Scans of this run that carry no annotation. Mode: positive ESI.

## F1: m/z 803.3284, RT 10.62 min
"mz","Int."
"130.0626","14"
"132.0767","6"
"159.0892","60"
"160.0922","9"
"187.0852","8"
"188.0670","45"
"189.0739","14"
"205.0951","43"
"231.0728","30"
"232.0776","8"
"258.1593","15"
"259.1564","6"
"260.1374","15"
"261.1254","10"
"268.1097","5"
"286.1154","18"
"286.1566","11"
"287.1204","7"
"288.1342","37"
"289.1364","9"
"304.1265","25"
"314.1118","14"
"332.1232","100"
"333.1235","25"
"334.1282","5"
"345.1681","5"
"427.2124","5"
"428.2076","6"
"472.2263","17"
"473.2415","12"
"474.2109","18"
"475.2203","5"
"500.1927","26"
"545.2897","7"
"573.2817","26"
"574.2870","11"

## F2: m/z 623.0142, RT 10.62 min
"mz","Int."
"245.9355","5"
"269.9339","7"
"289.9425","8"
"290.9263","5"
"311.9425","6"
"329.9529","7"
"331.9541","8"
"351.9608","12"
"353.9611","8"
"393.9696","21"
"413.9749","14"
"414.9679","5"
"415.9638","11"
"455.9831","24"
"457.9826","7"
"475.9919","22"
"477.9883","39"
"478.9807","7"
"540.0063","100"
"541.0085","17"
"558.0161","41"

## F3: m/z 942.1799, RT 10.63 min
"mz","Int."
"131.0457","15"
"201.0934","10"
"212.0855","9"
"214.1179","25"
"229.0921","35"
"230.0777","10"
"246.1434","50"
"280.1246","10"
"286.8688","67"
"288.8653","100"
"289.8710","13"
"290.8639","35"
"297.1570","9"
"300.1668","9"
"326.1285","9"
"328.1620","25"
"329.1405","42"
"342.1719","10"
"343.1602","21"
"360.1826","23"
"361.1875","11"
"379.1968","12"
"380.9069","28"
"382.9107","65"
"384.9055","14"
"397.2115","23"
"414.2334","16"
"425.1984","23"
"441.2413","10"
"442.2298","34"
"455.9581","11"
"459.2567","65"
"460.2572","12"
"481.9679","14"
"483.9576","41"
"485.9601","16"

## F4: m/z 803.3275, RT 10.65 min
"mz","Int."
"132.0786","15"
"159.0885","72"
"160.0929","13"
"188.0693","60"
"205.0943","58"
"206.0966","12"
"214.0952","11"
"231.0738","45"
"232.0752","14"
"240.1186","9"
"241.1303","10"
"258.1586","22"
"260.1364","21"
"270.1192","11"
"286.1159","30"
"286.1453","11"
"287.1139","11"
"288.1350","42"
"289.1336","9"
"304.1260","47"
"314.1097","26"
"315.1242","9"
"332.1207","100"
"333.1241","9"
"345.1595","13"
"356.1359","11"
"427.2057","12"
"463.2524","17"
"472.2351","35"
"473.2410","8"
"474.2122","16"
"475.2242","12"
"500.1978","19"
"501.1940","13"
"573.2776","29"
"574.2765","10"

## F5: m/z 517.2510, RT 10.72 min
"mz","Int."
"105.0649","21"
"112.0510","28"
"116.0751","24"
"122.0320","30"
"123.0429","21"
"148.0352","25"
"158.0605","33"
"171.0263","26"
"196.0790","25"
"197.0938","32"
"212.1381","20"
"213.1030","22"
"223.0902","25"
"223.1137","27"
"224.2340","20"
"234.0970","20"
"241.0927","32"
"247.2060","20"
"252.1195","30"
"258.9691","26"
"260.0932","20"
"270.1844","31"
"328.0854","29"
"351.2320","24"
"352.2194","20"
"353.2565","100"
"354.2534","32"
"384.3094","22"
"409.1632","29"
"429.2113","24"
"439.2255","23"
"454.2829","32"
"474.2657","30"
"482.2886","57"
"514.3040","54"
"515.2413","34"

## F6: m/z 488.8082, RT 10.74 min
"mz","Int."
"120.0598","42"
"123.0444","38"
"131.0815","36"
"133.0883","65"
"144.0720","100"
"155.0976","44"
"165.0995","37"
"170.0571","46"
"171.1673","59"
"173.9728","35"
"223.0703","36"
"229.0559","35"
"230.9791","58"
"245.1731","42"
"251.1574","39"
"296.9926","38"
"308.2193","39"
"315.7957","39"
"333.1843","48"
"349.1692","39"
"375.2123","58"
"415.2570","36"
"444.3550","65"
"445.2921","42"
"445.3516","85"
"446.2094","56"
"446.3423","73"
"456.2299","39"
"459.2259","35"
"482.2671","36"
"487.0942","49"

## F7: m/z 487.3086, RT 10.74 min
"mz","Int."
"100.1057","27"
"103.1219","26"
"115.0768","34"
"131.0695","29"
"133.0842","45"
"149.0661","26"
"167.0669","21"
"175.0025","23"
"175.0746","29"
"183.0748","23"
"210.9600","27"
"218.0724","26"
"234.8128","25"
"244.0480","31"
"260.0761","22"
"260.1251","27"
"265.1823","22"
"307.0653","24"
"333.1857","27"
"334.2020","23"
"349.2569","21"
"375.1639","22"
"379.0304","32"
"443.3837","23"
"444.3538","100"
"445.2807","70"
"445.3515","33"
"446.2857","35"
"467.3178","25"
"469.5378","65"
"471.2574","23"
"485.1130","27"
"485.2173","22"
"485.2590","26"
"485.3230","57"
"485.3841","27"

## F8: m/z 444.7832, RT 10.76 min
"mz","Int."
"102.0628","17"
"109.0981","17"
"131.0640","30"
"133.0847","100"
"135.0936","16"
"146.0902","16"
"156.0964","16"
"174.0640","15"
"177.1085","53"
"205.0699","17"
"229.1664","24"
"239.1580","25"
"259.2270","19"
"289.1591","89"
"291.1888","17"
"333.1809","39"
"375.1917","28"
"419.2214","20"
"426.2716","17"
"435.2204","16"
"443.2421","17"

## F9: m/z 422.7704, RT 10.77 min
"mz","Int."
"105.0786","20"
"114.0922","23"
"133.0828","100"
"134.1019","23"
"153.0768","22"
"166.0804","24"
"176.0664","22"
"177.1107","56"
"189.0580","18"
"201.1704","19"
"217.1041","20"
"221.0458","20"
"221.1331","25"
"250.9647","18"
"270.0512","18"
"290.1650","24"
"310.9060","18"
"325.1834","25"
"331.1692","21"
"331.1980","31"
"333.1854","52"
"382.2870","23"
"398.7178","22"

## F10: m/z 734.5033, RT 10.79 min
"mz","Int."
"102.0674","6"
"117.0883","28"
"127.1474","19"
"131.0670","17"
"133.0838","100"
"134.0878","11"
"161.1175","10"
"171.1746","31"
"175.0920","7"
"175.1276","7"
"177.1105","100"
"178.1126","26"
"179.1182","6"
"215.1975","57"
"216.2065","7"
"219.0536","7"
"219.1259","7"
"221.1373","27"
"222.1396","8"
"239.1402","7"
"259.2259","34"
"260.2321","9"
"265.1602","21"
"309.1899","20"
"317.1761","6"
"327.1914","5"
"359.2106","6"
"397.2481","7"
"441.2763","6"
"585.4195","6"
"591.3597","16"
"641.7812","5"
"673.4707","8"
"717.4974","56"
"718.4971","12"
"719.5073","8"

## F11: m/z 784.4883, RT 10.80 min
"mz","Int."
"133.0822","100"
"151.0715","43"
"159.0375","40"
"161.1253","43"
"173.0964","40"
"175.1130","68"
"194.9979","41"
"202.1405","51"
"235.1656","43"
"264.1962","40"
"286.1656","56"
"289.1900","43"
"295.9745","40"
"297.1347","53"
"303.1201","39"
"311.0971","42"
"378.2372","69"
"381.2381","41"
"393.2590","41"
"403.1657","39"
"431.1643","42"
"435.2108","44"
"455.2482","42"
"471.2313","51"
"510.2590","42"
"515.2511","54"
"531.1754","39"
"550.1266","48"
"593.3690","41"
"622.2719","45"
"625.2482","41"
"717.3058","48"
"780.5514","44"
"781.3729","44"
"781.5194","44"
"782.5347","55"

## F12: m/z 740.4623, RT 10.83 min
"mz","Int."
"112.0827","12"
"130.0611","8"
"133.0791","8"
"135.0797","9"
"136.0600","13"
"164.0950","11"
"183.1100","9"
"189.0695","8"
"204.0857","9"
"294.1101","8"
"296.2017","8"
"311.3051","11"
"319.2298","12"
"349.1905","9"
"357.2127","9"
"359.2241","9"
"390.1333","10"
"393.2689","8"
"407.1940","8"
"425.1880","8"
"429.2284","14"
"456.1509","8"
"463.2561","10"
"532.9165","10"
"565.7517","8"
"672.4130","10"
"678.3538","10"
"699.4067","12"
"705.2596","8"
"707.3664","13"
"710.3708","31"
"719.3643","8"
"737.5016","100"
"738.3273","8"
"738.4302","8"
"738.5093","72"

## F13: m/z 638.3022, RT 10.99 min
"mz","Int."
"113.0705","2"
"118.0628","5"
"150.0458","2"
"170.0589","62"
"171.0604","6"
"195.1200","3"
"199.0840","3"
"227.0793","93"
"228.0815","12"
"229.0856","2"
"249.0911","3"
"265.0968","22"
"266.1015","4"
"272.1296","2"
"275.1782","2"
"291.1911","4"
"293.1863","4"
"313.1768","3"
"320.1942","2"
"321.2387","4"
"369.2289","3"
"371.1905","2"
"394.2327","5"
"395.2492","4"
"412.2510","5"
"485.2410","8"
"486.2517","5"
"503.2537","5"
"602.2969","13"
"603.3062","9"
"620.3105","100"
"621.3153","34"
"622.3159","9"
"623.3232","3"
"635.3865","2"
"636.3509","2"

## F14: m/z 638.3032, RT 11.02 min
"mz","Int."
"121.0997","4"
"170.0584","95"
"171.0621","13"
"171.0837","5"
"182.0574","4"
"199.0865","9"
"200.0719","5"
"227.0801","88"
"228.0832","4"
"265.0963","36"
"265.1933","5"
"266.0966","6"
"283.1475","4"
"291.1891","19"
"292.1901","5"
"313.1766","8"
"338.2044","5"
"343.2328","5"
"367.2093","4"
"369.1656","4"
"369.2495","8"
"371.2538","12"
"372.2628","4"
"394.2394","9"
"407.2632","4"
"451.2559","4"
"475.2543","6"
"485.2531","8"
"503.2401","6"
"602.2974","13"
"603.2869","5"
"603.3873","4"
"620.3142","100"
"621.3174","46"
"622.3170","8"
"635.3533","4"

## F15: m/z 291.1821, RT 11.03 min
"mz","Int."
"120.0582","38"
"125.1055","100"
"131.0458","49"
"131.0819","39"
"137.0909","51"
"187.0052","51"
"190.0833","48"
"216.0975","55"
"223.1292","41"
"229.1827","56"
"233.1541","48"
"245.0480","59"
"246.0719","55"
"289.1460","52"

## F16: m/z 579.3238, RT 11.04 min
"mz","Int."
"124.0385","7"
"131.0891","8"
"136.0776","10"
"147.1107","8"
"150.0578","16"
"159.0817","10"
"165.0715","7"
"178.1167","10"
"179.1059","10"
"188.1004","10"
"206.1184","18"
"222.1079","13"
"291.1819","9"
"293.1875","10"
"306.2578","8"
"309.1690","7"
"313.1804","20"
"338.2036","8"
"351.1602","7"
"435.2148","8"
"455.2639","8"
"471.2674","9"
"472.2658","13"
"473.2742","8"
"474.2858","18"
"497.2492","8"
"507.2608","7"
"517.3359","9"
"539.2518","7"
"541.3157","7"
"543.3260","11"
"561.3226","34"
"562.3227","8"
"563.3391","9"
"577.3286","12"
"579.3311","100"

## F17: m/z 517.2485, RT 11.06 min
"mz","Int."
"103.1269","6"
"124.0406","6"
"139.1140","9"
"167.1010","5"
"187.0489","6"
"191.0618","4"
"202.0826","9"
"206.0350","8"
"228.1024","5"
"250.1382","5"
"251.1262","4"
"256.0999","5"
"259.0645","5"
"265.1528","8"
"290.0687","5"
"291.0837","5"
"291.1985","5"
"293.1897","12"
"299.0541","5"
"345.1343","5"
"356.1299","6"
"360.1605","5"
"381.2848","6"
"416.4990","4"
"445.2818","13"
"446.2823","6"
"455.2667","5"
"458.2534","5"
"473.2296","4"
"473.2774","17"
"474.2849","9"
"481.2418","7"
"499.2558","100"
"500.2631","32"
"501.2642","5"
"515.3180","5"

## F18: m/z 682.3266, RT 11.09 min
"mz","Int."
"132.0444","6"
"134.0580","5"
"136.0742","5"
"152.0686","10"
"160.0756","6"
"188.0665","35"
"348.1921","5"
"359.1249","4"
"365.1432","9"
"379.1642","6"
"413.2059","5"
"441.2395","5"
"452.2432","4"
"459.2576","7"
"459.2964","5"
"460.2648","8"
"469.2460","20"
"470.2477","6"
"477.2760","14"
"487.2599","40"
"488.2618","13"
"495.2865","12"
"497.2406","5"
"515.2554","14"
"516.2572","15"
"533.2700","11"
"547.2831","18"
"548.2895","8"
"565.2911","100"
"566.2983","33"
"567.3013","9"
"578.3320","6"
"622.3270","8"
"623.3423","7"
"679.4243","9"
"680.3979","4"

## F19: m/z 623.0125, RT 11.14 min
"mz","Int."
"125.9900","5"
"133.0829","4"
"233.1856","9"
"277.2118","10"
"289.9417","4"
"290.9278","5"
"291.9322","4"
"331.9491","11"
"349.9604","4"
"351.9577","8"
"352.9417","4"
"353.9553","4"
"393.9694","20"
"395.9692","4"
"413.9745","7"
"415.9716","10"
"455.9869","23"
"457.9804","5"
"475.9919","19"
"476.9966","4"
"477.9886","36"
"540.0073","100"
"541.0100","15"
"558.0136","22"
"602.0295","4"
"604.3173","5"
"621.4152","29"

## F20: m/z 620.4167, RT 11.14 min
"mz","Int."
"121.0627","3"
"133.0818","5"
"165.0922","5"
"233.1871","9"
"249.0978","6"
"277.2147","13"
"289.9428","7"
"290.9278","5"
"291.9419","5"
"294.2767","5"
"321.2446","7"
"331.9564","11"
"333.9501","5"
"335.2163","3"
"336.9527","4"
"337.2361","3"
"351.9581","9"
"353.9520","6"
"354.9447","3"
"371.9627","5"
"373.9698","3"
"393.9707","18"
"395.9640","5"
"413.9761","11"
"415.9727","9"
"455.9860","21"
"457.9842","5"
"475.9962","15"
"477.9876","32"
"478.9783","4"
"540.0036","100"
"541.0195","7"
"558.0138","29"
"603.4068","6"
"604.3265","5"
"618.5858","7"

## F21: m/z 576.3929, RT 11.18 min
"mz","Int."
"121.0571","26"
"131.0813","23"
"136.0672","27"
"147.0816","24"
"165.0945","28"
"178.0985","19"
"189.0748","17"
"190.9960","18"
"197.0780","31"
"201.1295","18"
"209.1151","20"
"219.0629","20"
"231.1017","18"
"233.1891","98"
"243.1454","17"
"277.2145","100"
"291.1917","64"
"292.2002","37"
"293.2073","65"
"294.2090","26"
"297.1732","17"
"299.0964","18"
"305.2027","26"
"307.2220","27"
"309.2384","19"
"319.2257","32"
"321.1796","25"
"321.2440","23"
"447.2608","28"
"507.2612","20"
"515.2482","17"
"516.7025","30"
"517.3027","18"
"541.3206","18"
"559.3837","21"
"573.3341","20"

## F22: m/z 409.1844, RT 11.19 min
"mz","Int."
"105.0715","19"
"107.0848","14"
"112.0727","23"
"119.9905","20"
"125.0941","15"
"137.0111","36"
"140.0663","14"
"143.0553","13"
"149.0417","44"
"152.9983","16"
"155.0165","17"
"171.0124","71"
"192.9894","15"
"197.0775","15"
"207.0311","52"
"208.0281","26"
"209.0296","34"
"219.0572","15"
"223.0598","62"
"224.0652","47"
"225.0409","100"
"226.0424","47"
"227.0367","56"
"228.0459","13"
"234.0704","14"
"257.0836","26"
"272.0991","26"
"282.0452","27"
"286.0080","18"
"295.0452","16"
"299.0643","37"
"300.0611","48"
"323.1554","15"
"351.1506","34"
"362.1570","17"
"394.1765","26"

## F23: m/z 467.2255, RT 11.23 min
"mz","Int."
"112.0734","56"
"140.9814","43"
"149.0433","52"
"151.0390","61"
"157.0968","40"
"202.1138","39"
"211.0594","43"
"215.1726","46"
"215.9832","45"
"221.1159","42"
"223.0599","87"
"226.0408","87"
"229.0147","50"
"249.1605","53"
"282.0570","39"
"282.2984","41"
"283.0505","39"
"287.1963","39"
"299.0603","87"
"300.0534","75"
"301.0555","61"
"307.1877","39"
"316.2023","41"
"319.1201","42"
"325.7985","37"
"351.2106","43"
"395.2765","41"
"399.7775","38"
"423.2086","47"
"425.0820","41"
"428.2866","43"
"449.2311","48"
"457.0747","60"
"465.2310","57"
"465.2831","100"
"465.3279","42"

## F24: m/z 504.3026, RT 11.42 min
"mz","Int."
"115.0502","4"
"132.0861","3"
"136.0599","100"
"139.0572","5"
"145.0660","4"
"149.1282","6"
"150.0526","4"
"159.0763","3"
"184.0587","3"
"196.0580","3"
"197.0840","4"
"207.1620","3"
"210.0952","3"
"214.9841","3"
"215.1768","3"
"228.1116","4"
"233.1140","3"
"249.2562","3"
"257.1821","3"
"297.1109","3"
"311.1918","3"
"345.9768","4"
"347.2457","3"
"371.9831","3"
"400.9835","6"
"416.2346","3"
"456.3503","3"
"457.2755","5"
"458.2387","3"
"461.2665","11"
"462.2809","4"
"486.3160","4"
"486.3416","5"
"501.1896","3"
"502.2838","7"
"502.4396","3"

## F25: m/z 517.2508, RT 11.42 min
"mz","Int."
"113.0220","9"
"134.0535","8"
"136.0607","10"
"138.0676","8"
"139.0746","8"
"151.0037","10"
"171.0220","7"
"205.1520","7"
"206.0435","29"
"221.1218","18"
"222.1110","7"
"223.1268","7"
"236.1266","7"
"242.2878","7"
"251.1144","10"
"257.1882","10"
"272.0751","12"
"280.1983","7"
"319.1988","10"
"320.2319","7"
"337.2449","8"
"360.2653","8"
"419.1871","10"
"429.7787","7"
"446.2932","7"
"455.2829","12"
"457.2484","10"
"473.2708","28"
"474.2843","7"
"481.2485","28"
"497.2427","49"
"498.2543","13"
"499.2550","100"
"500.2560","25"
"515.2481","19"
"515.3599","7"

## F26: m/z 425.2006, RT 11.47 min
"mz","Int."
"107.0802","15"
"112.1128","9"
"118.0896","15"
"119.0804","13"
"121.0578","8"
"123.0401","8"
"123.1148","13"
"140.1014","8"
"141.1127","9"
"159.1184","13"
"161.1271","11"
"188.0180","9"
"191.1593","9"
"207.0618","9"
"213.1190","9"
"266.1915","9"
"280.1563","9"
"281.1400","46"
"289.2093","12"
"293.1779","9"
"294.0858","12"
"298.1690","24"
"309.1329","14"
"327.0797","10"
"327.1355","16"
"335.2245","9"
"342.2150","9"
"362.1591","8"
"365.1928","100"
"369.1610","10"
"383.1966","15"
"396.3002","11"
"397.2753","8"
"399.2016","8"
"409.2723","10"
"423.3857","12"

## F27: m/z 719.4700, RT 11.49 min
"mz","Int."
"102.0650","36"
"108.0810","33"
"109.0753","35"
"117.0878","100"
"124.0820","47"
"133.0820","37"
"135.0954","34"
"146.0948","35"
"153.0998","50"
"168.1124","32"
"190.1136","33"
"232.1259","38"
"233.1682","37"
"241.1457","33"
"250.8298","39"
"327.1836","39"
"342.2192","50"
"363.2915","32"
"371.2423","38"
"382.2923","34"
"395.2351","36"
"406.3335","50"
"409.2583","49"
"423.2163","45"
"425.2168","44"
"426.2211","47"
"481.2532","40"
"545.3710","32"
"554.3726","41"
"621.3997","83"
"629.0769","33"
"641.4369","32"
"677.4483","76"
"679.4712","33"
"717.3867","64"
"717.4554","45"

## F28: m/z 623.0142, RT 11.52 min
"mz","Int."
"167.9989","7"
"229.9207","7"
"269.9315","7"
"289.9389","10"
"290.9252","6"
"291.9334","6"
"331.9512","14"
"351.9576","8"
"352.9456","7"
"353.9536","9"
"373.9597","7"
"393.9691","24"
"395.9637","6"
"413.9741","16"
"415.9694","17"
"455.9905","22"
"457.9795","9"
"475.9928","25"
"477.9867","45"
"478.9876","9"
"540.0054","100"
"541.0081","11"
"558.0132","30"
"559.0187","6"

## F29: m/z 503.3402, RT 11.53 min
"mz","Int."
"122.0672","23"
"165.0821","24"
"171.1721","34"
"175.1424","26"
"177.0849","100"
"189.1572","34"
"207.1028","22"
"211.0260","21"
"212.9813","31"
"215.2161","21"
"216.1808","29"
"219.1313","22"
"223.1273","25"
"241.1563","20"
"248.2062","43"
"249.9907","20"
"272.1780","21"
"279.2263","24"
"288.2277","20"
"291.2242","32"
"337.2655","26"
"339.1896","22"
"352.1043","21"
"357.3204","21"
"359.2049","27"
"425.0683","21"
"456.2151","23"
"457.3159","22"
"458.2174","26"
"461.2752","82"
"462.2866","27"
"485.3090","22"
"486.3023","25"
"487.3061","20"
"500.3163","21"
"501.2706","24"

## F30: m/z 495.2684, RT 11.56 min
"mz","Int."
"109.1018","7"
"140.0684","7"
"147.1133","10"
"159.0784","6"
"165.0643","7"
"166.0491","11"
"171.0759","6"
"183.0724","21"
"184.0645","12"
"186.1368","6"
"187.1468","9"
"193.0917","7"
"194.0785","15"
"202.0811","7"
"204.0908","9"
"211.1457","10"
"213.1567","6"
"227.1436","9"
"227.1742","7"
"229.1557","12"
"267.2102","6"
"275.1012","17"
"276.1046","8"
"279.1820","8"
"293.1114","18"
"293.1821","6"
"321.1849","9"
"365.2179","6"
"432.2584","6"
"434.1879","8"
"435.2039","13"
"459.2597","14"
"460.2762","6"
"477.2776","18"
"493.2592","100"
"495.2685","18"

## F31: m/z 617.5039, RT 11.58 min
"mz","Int."
"319.2242","10"
"320.2550","100"
"321.2557","18"
"322.2569","2"
"540.0051","2"
"558.0145","1"

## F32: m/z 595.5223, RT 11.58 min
"mz","Int."
"105.0699","6"
"109.0997","4"
"111.1214","6"
"121.1005","6"
"123.1234","4"
"133.0991","5"
"146.0933","4"
"154.0924","4"
"196.0589","4"
"219.2060","7"
"226.0672","4"
"242.1912","4"
"245.1317","4"
"252.0814","4"
"267.1175","5"
"272.1234","4"
"280.2660","7"
"281.2488","14"
"282.2570","5"
"288.1768","4"
"295.1583","6"
"297.1243","7"
"298.1008","4"
"298.2730","100"
"299.2728","24"
"313.2513","4"
"319.2185","5"
"320.2509","7"
"329.2086","4"
"343.7212","4"
"478.7781","5"
"519.3081","5"
"525.3439","4"
"556.2368","5"
"593.3006","12"
"593.3694","4"

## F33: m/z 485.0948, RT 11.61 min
"mz","Int."
"95.0466","27"
"130.0840","18"
"134.0572","17"
"136.0629","25"
"140.0710","16"
"149.0460","32"
"168.1048","20"
"172.0388","17"
"182.0479","17"
"193.0114","24"
"197.0805","31"
"202.0887","17"
"205.0876","17"
"207.0308","27"
"212.0220","16"
"223.0647","48"
"224.0669","74"
"225.0385","60"
"226.0436","54"
"227.0442","100"
"269.9868","28"
"282.0533","30"
"283.0443","63"
"284.0451","58"
"285.0143","49"
"287.0159","25"
"287.1254","18"
"288.0470","16"
"299.0617","53"
"299.1751","16"
"300.0681","47"
"301.0590","94"
"302.0632","31"
"438.2922","16"
"482.3052","18"
"482.4760","31"

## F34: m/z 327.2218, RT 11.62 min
"mz","Int."
"98.0597","2"
"101.9799","2"
"105.0036","2"
"115.9619","2"
"123.1131","2"
"124.1117","2"
"127.0727","2"
"135.0799","2"
"142.1185","2"
"146.1248","2"
"149.0544","2"
"161.1016","3"
"163.1455","2"
"187.1143","4"
"192.0545","2"
"201.1007","2"
"222.2121","2"
"223.1367","2"
"223.1984","4"
"224.2000","2"
"227.1473","3"
"266.1508","2"
"266.2442","100"
"267.2462","9"
"268.2540","3"
"283.1927","2"
"284.1467","2"
"284.2512","3"
"293.1407","2"
"325.2091","26"
"325.3563","2"

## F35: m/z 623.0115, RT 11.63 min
"mz","Int."
"125.9883","6"
"267.9401","7"
"269.9352","5"
"274.9302","4"
"289.9414","5"
"291.9329","5"
"311.9516","6"
"331.9547","14"
"333.9452","5"
"351.9619","8"
"353.9522","5"
"354.9426","5"
"393.9675","26"
"394.9663","4"
"413.9735","15"
"414.9619","4"
"415.9675","14"
"455.9850","19"
"475.9943","19"
"477.9890","37"
"478.9954","7"
"540.0038","100"
"541.0113","11"
"558.0161","30"
"602.0187","4"
"619.4411","7"
"620.4358","7"
"621.4206","4"

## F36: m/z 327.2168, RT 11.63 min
"mz","Int."
"98.0546","3"
"109.0379","3"
"109.0997","3"
"110.0956","3"
"123.1087","3"
"126.0916","3"
"130.0895","3"
"131.0927","3"
"137.0949","4"
"146.0559","3"
"146.1060","3"
"150.0779","3"
"154.1230","4"
"156.1743","3"
"166.0825","4"
"175.1484","3"
"181.0716","3"
"182.1906","3"
"184.2129","3"
"187.1073","3"
"196.1566","3"
"207.0828","3"
"249.1900","3"
"266.1606","3"
"266.2460","100"
"267.0168","2"
"267.2478","17"
"268.9730","2"
"270.2852","3"
"282.1704","4"
"283.0768","3"
"283.3429","3"
"284.1348","3"
"284.2562","4"
"307.2378","3"
"325.2092","18"

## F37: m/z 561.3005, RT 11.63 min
"mz","Int."
"96.0431","29"
"111.0798","38"
"151.0757","29"
"163.0980","30"
"165.0925","30"
"173.1287","31"
"175.1575","34"
"197.0762","30"
"198.0825","35"
"203.0155","28"
"209.1142","29"
"217.0770","33"
"219.2105","29"
"227.1287","28"
"233.0719","33"
"239.0997","32"
"243.0594","45"
"246.0769","31"
"250.1088","29"
"273.1384","27"
"287.0877","28"
"305.2421","29"
"310.3045","30"
"322.3015","38"
"322.3328","30"
"328.2088","36"
"343.2203","32"
"351.0681","36"
"517.2827","37"
"518.2696","37"
"544.2754","45"
"548.3196","33"
"559.1263","100"
"559.2535","32"
"559.3074","46"
"559.4180","36"

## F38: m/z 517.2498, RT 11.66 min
"mz","Int."
"136.0551","1"
"185.1352","1"
"189.0603","2"
"199.1409","2"
"205.0608","3"
"206.0396","11"
"207.0341","1"
"231.0342","4"
"233.1042","1"
"251.1472","1"
"272.1047","1"
"273.0793","2"
"283.0667","2"
"293.1911","4"
"294.1966","2"
"298.0863","2"
"299.1010","1"
"307.1941","1"
"315.0926","1"
"445.2768","4"
"446.2754","2"
"455.2664","3"
"456.2726","1"
"457.2397","1"
"458.2428","1"
"471.2620","6"
"472.2730","2"
"473.2760","21"
"474.2785","8"
"475.2627","2"
"481.2434","8"
"482.2440","3"
"483.2435","1"
"499.2566","100"
"500.2592","35"
"501.2619","5"

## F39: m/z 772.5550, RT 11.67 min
"mz","Int."
"99.0766","7"
"101.0968","7"
"109.0719","9"
"115.0742","14"
"117.0898","10"
"123.0776","6"
"123.1165","5"
"157.1214","100"
"158.1222","7"
"175.1158","7"
"175.1259","7"
"190.1171","5"
"195.1066","9"
"197.0764","7"
"215.1654","9"
"216.1638","9"
"230.1332","11"
"233.1709","17"
"273.2014","7"
"274.2171","6"
"274.9915","7"
"291.2115","7"
"355.0671","6"
"371.0898","7"
"463.1512","6"
"517.2599","16"
"539.2372","6"
"540.2451","9"
"583.3896","6"
"621.4258","8"
"737.4996","7"
"769.3437","9"
"769.4225","6"
"769.4968","6"
"770.1871","9"
"770.3766","7"

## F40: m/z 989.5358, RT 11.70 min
"mz","Int."
"108.0844","2"
"115.0891","2"
"121.0981","2"
"139.0872","4"
"157.0951","2"
"165.0668","2"
"183.0746","6"
"217.0935","2"
"229.1565","8"
"254.1950","2"
"269.1530","1"
"275.0959","3"
"293.1787","2"
"295.2002","3"
"321.1879","6"
"431.2735","3"
"433.2760","3"
"441.2443","4"
"442.2485","3"
"449.2862","4"
"459.2627","17"
"460.2670","3"
"461.2607","2"
"477.2734","100"
"478.2771","30"
"479.2827","7"
"480.2729","2"
"493.2814","3"
"494.2628","2"
"495.2849","35"
"496.2902","12"
"497.2861","2"
"517.2718","3"
"539.2445","4"
"563.4039","1"
"987.6097","11"

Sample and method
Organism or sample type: Pseudoalteromonas sp. with Aspergillus fumigatus
Acquired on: maXis
Extract: ethyl acetate
Medium: M1 agar
Strain: CO348
Treatment: co-culture with Aspergillus fumigatus
Data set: Pseudoalteromonas sp. genome mining.
